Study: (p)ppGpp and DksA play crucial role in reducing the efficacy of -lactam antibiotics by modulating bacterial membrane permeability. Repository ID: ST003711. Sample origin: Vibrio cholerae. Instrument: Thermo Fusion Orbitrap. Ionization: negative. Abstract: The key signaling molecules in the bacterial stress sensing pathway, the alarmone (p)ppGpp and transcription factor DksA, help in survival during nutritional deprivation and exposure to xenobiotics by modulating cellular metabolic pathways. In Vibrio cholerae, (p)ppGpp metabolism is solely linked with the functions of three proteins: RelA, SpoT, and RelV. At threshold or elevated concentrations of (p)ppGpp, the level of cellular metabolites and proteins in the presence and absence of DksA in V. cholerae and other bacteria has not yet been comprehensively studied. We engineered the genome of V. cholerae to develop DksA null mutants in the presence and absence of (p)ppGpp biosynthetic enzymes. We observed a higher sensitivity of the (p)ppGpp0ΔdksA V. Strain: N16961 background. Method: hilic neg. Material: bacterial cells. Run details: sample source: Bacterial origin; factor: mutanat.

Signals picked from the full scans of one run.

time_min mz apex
16.91 108.9018 5.2e4
16.91 172.9578 2.7e4
16.91 262.9553 5.2e3
16.91 396.8578 4.9e3
16.91 590.8142 4.7e3
16.94 378.8647 5.9e3
16.94 248.8688 5.0e3
16.94 458.9096 4.9e3
16.97 213.1497 7.8e3
16.99 136.9414 5.0e3
17.05 114.0195 1.3e4
17.05 664.7648 4.9e3
17.08 143.0712 3.4e4
17.08 254.9680 1.8e4
17.11 223.0201 5.6e3
17.16 115.0399 3.8e4
17.16 172.1059 5.1e3
17.16 426.8777 5.0e3
17.19 98.9667 5.1e4
17.19 113.0606 6.1e3
17.22 434.8647 5.0e3
17.22 150.9479 4.9e3
17.25 143.9913 5.6e3
17.31 129.0556 3.5e4
17.31 158.9117 1.8e4
17.34 83.0249 2.8e4
17.34 299.0026 8.2e3
17.34 133.9496 4.9e3
17.34 120.9276 4.8e3
17.37 225.1861 4.9e3
17.39 134.0471 3.6e4
17.39 314.9803 1.2e4
17.39 123.0279 6.3e3
17.39 506.8054 4.8e3
17.48 171.1026 3.8e4
17.48 240.9164 8.3e3
17.48 130.9571 5.8e3
17.51 143.0712 3.4e4
17.51 181.0717 4.9e3
17.51 158.0902 4.8e3
17.54 98.9667 5.3e4
17.54 127.0011 3.7e4
17.57 158.0821 6.7e3
17.57 336.9713 6.2e3
17.57 221.0667 5.4e3
17.57 400.7579 4.9e3
17.60 117.0192 2.0e4
17.60 135.0310 5.3e3
17.63 192.9586 1.6e4
17.63 199.1340 1.1e4
17.66 163.0399 5.8e3
17.69 290.9358 6.0e3
17.69 143.9784 5.9e3
17.69 662.7671 5.7e3
17.74 157.0132 9.5e3
17.74 156.9654 8.3e3
17.77 98.9667 5.1e4
17.77 75.0085 4.5e4
17.77 103.0035 5.7e3
17.80 115.0399 3.9e4
17.80 380.8894 5.0e3
17.83 98.0246 3.0e4
17.86 116.9723 5.3e4
17.86 127.0011 3.6e4
17.92 129.0556 3.3e4
17.92 151.0610 8.3e3
17.95 75.0086 5.3e4
17.95 171.1026 3.3e4
17.95 130.0508 7.5e3
17.95 378.8647 5.8e3
17.95 191.0197 5.1e3
17.98 408.7710 5.1e3
18.01 426.8007 4.7e3
18.04 108.9018 5.1e4
18.04 291.0275 8.7e3
18.10 128.0352 1.4e4
18.10 158.0821 6.0e3
18.13 98.0246 3.1e4
18.13 72.9929 1.2e4
18.16 227.1654 4.9e3
18.19 176.9359 5.3e3
18.22 127.0399 7.9e3
18.25 157.9941 5.1e4
18.25 98.9667 5.0e4
18.25 220.1469 2.3e4
18.25 85.0041 7.9e3
18.25 534.8482 5.1e3
18.28 223.0824 6.9e3
18.30 115.0399 3.7e4
18.36 179.0380 2.3e4
18.39 143.0712 3.7e4
18.42 228.0082 6.0e3
18.42 250.9818 5.1e3
18.45 362.8201 8.5e3
18.45 227.9829 6.4e3
18.48 87.0198 7.2e3
18.48 213.1861 5.2e3
18.51 157.9941 5.4e4
18.51 264.9610 1.7e4
18.51 143.9784 5.6e3
18.51 140.0351 5.3e3
18.54 108.9018 5.1e4
18.54 91.0035 1.2e4
18.57 129.0555 3.6e4
18.57 177.0920 5.0e3
18.60 83.0249 2.6e4
18.60 272.9135 5.3e3
18.63 187.0098 7.8e3
18.65 236.9713 5.4e3
18.65 524.7727 5.0e3
18.68 105.0192 3.1e4
18.71 100.0038 9.8e3
18.71 142.0508 8.0e3
18.74 134.0471 3.8e4
18.77 143.0712 3.7e4
18.77 156.0012 9.6e3
18.80 129.0556 3.9e4
18.80 410.9100 5.1e3
18.83 101.0242 5.4e4
18.89 108.9018 5.1e4
18.89 330.8981 6.2e3
18.92 310.9345 2.5e4
18.92 506.7482 5.1e3
18.95 98.9667 5.2e4
18.95 93.0092 6.8e3
18.95 143.0210 5.1e3
18.98 306.8535 5.1e3
19.01 408.9116 1.5e4
19.01 136.9910 7.1e3
19.03 75.0086 4.6e4
19.03 129.0555 4.3e4
19.03 115.0399 4.0e4
19.03 127.0011 3.8e4
19.03 157.0869 3.4e4
19.03 145.0869 1.2e4
19.03 230.9235 8.5e3
19.06 119.0168 1.8e4
19.06 131.0712 1.2e4
19.09 98.9667 5.2e4
19.09 165.0192 2.0e4
19.09 124.0402 1.4e4
19.09 153.0304 6.1e3
19.09 664.7475 5.0e3
19.12 116.9723 5.0e4
19.12 116.0351 1.7e4
19.12 102.0195 1.1e4
19.15 352.9451 9.5e3
19.18 180.0877 6.4e3
19.21 143.0712 3.3e4
19.24 127.0011 3.2e4
19.24 112.9991 5.9e3
19.24 484.8420 5.8e3
19.24 468.8679 5.2e3
19.27 113.0242 9.6e3
19.30 113.0354 8.0e3
19.30 270.2077 5.3e3
19.33 127.0011 3.3e4
19.36 176.8433 1.1e4
19.36 362.9381 8.2e3
19.36 184.9943 7.0e3
19.36 295.2280 5.1e3
19.39 158.9117 3.0e4
19.39 160.9113 2.8e4
19.39 167.8775 2.1e4
19.39 309.1746 1.2e4
19.39 328.9007 1.0e4
19.39 232.9791 7.1e3
19.39 421.2268 6.0e3
19.39 99.0198 5.4e3
19.39 438.8679 5.1e3
19.42 395.1303 7.2e3
19.42 353.2005 6.0e3
19.42 215.0328 5.0e3
19.42 324.9821 4.9e3
19.42 558.8923 4.8e3
19.45 409.1459 1.7e4
19.45 167.9832 1.7e4
19.45 92.0252 1.3e4
19.45 84.0089 1.2e4
19.45 323.1689 8.8e3
19.45 271.2280 8.4e3
19.45 86.0245 7.6e3
19.45 171.8742 7.0e3
19.45 141.0304 5.5e3
19.48 241.2174 3.4e4
19.48 293.1795 2.6e4
19.48 267.2332 2.1e4
19.48 423.1617 1.6e4
19.48 95.0249 1.1e4
19.48 337.2057 1.0e4
19.48 97.0405 9.9e3
19.48 157.0518 8.2e3
19.51 269.2488 4.7e4
19.51 229.0018 1.2e4
19.51 299.2593 8.7e3
19.51 338.8936 7.3e3
19.51 139.0511 4.8e3
19.54 136.0515 6.2e3
19.54 309.2802 5.1e3
19.54 662.7674 5.0e3
19.54 208.9943 4.8e3
19.57 83.0249 4.4e4
19.57 234.1500 3.3e4
19.57 352.2132 3.1e4
19.57 328.1687 2.5e4
19.57 109.0406 2.1e4
19.57 196.9943 1.5e4
19.57 137.0355 1.3e4
19.57 228.0045 1.3e4
19.57 337.3114 1.1e4
19.57 132.0566 8.1e3
19.57 122.0358 8.0e3
19.57 330.1657 7.9e3
19.57 108.0201 7.1e3
19.57 292.1921 6.3e3
19.57 646.7935 6.3e3
19.57 121.0405 6.1e3
19.57 134.0358 5.6e3
19.57 534.8481 5.2e3
19.57 148.0515 4.9e3
19.60 172.9578 3.0e4
19.60 91.0300 2.6e4
19.60 106.0409 2.6e4
19.60 224.1657 2.3e4
19.60 311.2957 1.6e4
19.60 222.9681 1.5e4
19.60 171.0676 1.3e4
19.60 212.9892 1.0e4
19.60 125.9001 8.9e3
19.60 244.9612 8.8e3
19.60 202.9604 7.1e3
19.60 148.0259 7.0e3
19.60 235.1215 6.2e3
19.60 239.0597 5.9e3
19.60 114.9361 5.9e3
19.63 220.9710 3.4e4
19.63 467.2442 1.8e4
19.63 172.0628 1.3e4
19.63 118.0409 1.2e4
19.63 221.1548 8.1e3
19.63 206.1550 7.8e3
19.63 506.8054 7.3e3
19.63 130.0409 6.2e3
19.63 144.0453 5.1e3
19.63 144.0566 4.9e3
19.66 157.0519 1.4e4
19.66 168.9805 1.2e4
19.66 420.9651 8.4e3
19.66 120.0565 7.6e3
19.69 123.9019 2.2e4
19.69 346.9282 1.5e4
19.69 406.9494 1.2e4
19.69 408.9466 1.0e4
19.69 382.8865 1.0e4
19.69 414.3592 9.5e3
19.69 344.9313 6.4e3
19.69 440.9105 6.1e3
19.69 178.0621 6.0e3
19.69 384.8834 5.6e3
19.69 404.9524 5.0e3
19.69 151.0511 4.8e3
19.69 360.9441 4.8e3
19.71 194.9059 8.2e3
19.71 416.8479 6.6e3
19.71 107.0249 6.5e3
19.71 414.8505 6.0e3
19.71 148.9730 5.7e3
19.71 378.8923 5.3e3
19.71 280.9274 5.2e3
19.71 422.9613 5.0e3
19.71 252.9788 5.0e3
19.74 458.7998 8.7e3
19.74 110.0358 7.7e3
19.74 164.0208 7.4e3
19.74 125.8989 7.2e3
19.74 436.8706 6.6e3
19.74 409.3115 5.2e3
19.74 85.0293 5.2e3
19.77 459.3271 1.7e4
19.77 460.9152 8.3e3
19.77 134.9444 7.8e3
19.77 492.7717 6.5e3
19.77 566.7044 6.2e3
19.80 98.9667 5.2e4
19.80 566.7694 6.6e3
19.80 153.0304 5.1e3
19.83 540.7457 8.0e3
19.83 180.8400 7.2e3
19.83 588.7514 6.1e3
19.83 444.7476 5.4e3
19.83 396.9020 5.0e3
19.86 514.8186 5.1e3
19.86 638.7227 5.1e3
19.89 101.0606 3.7e4
19.89 394.8595 1.3e4
19.89 468.8104 1.0e4
19.89 448.8468 8.3e3
19.89 566.7877 6.9e3
19.89 154.9472 6.9e3
19.92 522.7795 7.4e3
19.92 80.9166 6.6e3
19.92 108.0213 5.8e3
19.92 336.8880 5.0e3
19.95 270.8588 4.4e4
19.95 370.8333 1.8e4
19.95 350.8697 1.7e4
19.95 468.7923 8.8e3
19.95 100.9854 6.3e3
19.95 133.9496 5.9e3
19.95 298.8806 5.8e3
19.98 296.8825 2.0e4
20.01 135.8946 9.3e3
20.01 396.8388 6.3e3
20.01 470.7899 6.3e3
20.01 394.7946 4.9e3
20.04 136.8916 2.1e4
20.04 604.7253 5.3e3
20.07 98.9667 5.2e4
20.07 254.8907 9.4e3
20.07 410.8262 5.7e3
20.07 336.8366 5.4e3
20.07 354.8412 5.3e3
20.10 326.8252 2.3e4
20.10 236.9186 2.1e4
20.10 272.8562 2.0e4
20.10 408.7710 1.3e4
20.10 542.7430 8.3e3
20.10 336.8177 6.2e3
20.10 189.0894 5.7e3
20.13 466.8129 1.5e4
20.13 582.6782 6.9e3
20.13 378.8857 5.9e3
20.13 298.8618 5.8e3
20.13 452.8183 5.3e3
20.16 334.8384 2.0e4
20.16 424.8023 1.4e4
20.16 372.8127 9.2e3
20.16 490.7741 8.4e3
20.16 183.1026 4.8e3
20.19 158.9700 5.2e4
20.19 482.7609 7.5e3
20.19 530.7927 7.0e3
20.19 416.8413 6.6e3
20.22 328.8228 1.2e4
20.22 410.7687 7.9e3
20.22 386.7814 7.2e3
20.22 434.7948 7.0e3
20.22 580.6807 5.8e3
20.22 238.9108 5.5e3
20.25 101.0606 4.7e4
20.25 236.8613 4.0e4
20.25 212.8741 1.7e4
20.25 136.9414 7.4e3
20.25 213.1496 5.8e3
20.28 360.3122 4.8e4
20.28 310.8513 1.9e4
20.28 370.8151 1.6e4
20.28 262.8456 1.1e4
20.28 392.7971 8.9e3
20.28 346.2965 8.2e3
20.28 78.9187 6.9e3
20.28 74.9617 6.3e3
20.28 426.8006 5.6e3
20.31 252.8926 3.5e4
20.31 318.8644 1.2e4
20.31 408.8283 1.2e4
20.31 214.8713 7.9e3
20.34 94.9804 1.9e4
20.34 432.8155 1.2e4
20.34 506.7480 8.7e3
20.34 142.9960 7.8e3
20.34 498.7350 6.6e3
20.34 460.7973 6.5e3
20.34 664.6815 4.8e3
20.36 444.8233 5.9e3
20.39 294.8199 9.7e3
20.39 426.7941 8.6e3
20.39 160.9681 6.4e3
20.42 101.0606 5.5e4
20.42 220.8873 1.4e4
20.42 468.7270 6.8e3
20.42 550.8138 5.6e3
20.45 111.0198 4.1e4
20.45 160.9493 2.5e4
20.45 272.8380 1.9e4
20.45 482.7036 8.0e3
20.45 134.9443 6.3e3
20.45 544.7224 5.9e3
20.48 98.9667 5.5e4
20.48 402.7558 9.7e3
20.51 310.7939 1.7e4
20.51 384.7839 1.1e4
20.51 312.8488 8.4e3
20.51 466.7295 7.0e3
20.51 524.7718 7.0e3
20.51 540.6625 6.3e3
20.51 108.0214 5.6e3
20.51 326.1108 5.4e3
20.51 362.7368 5.3e3
20.54 228.8481 3.5e4
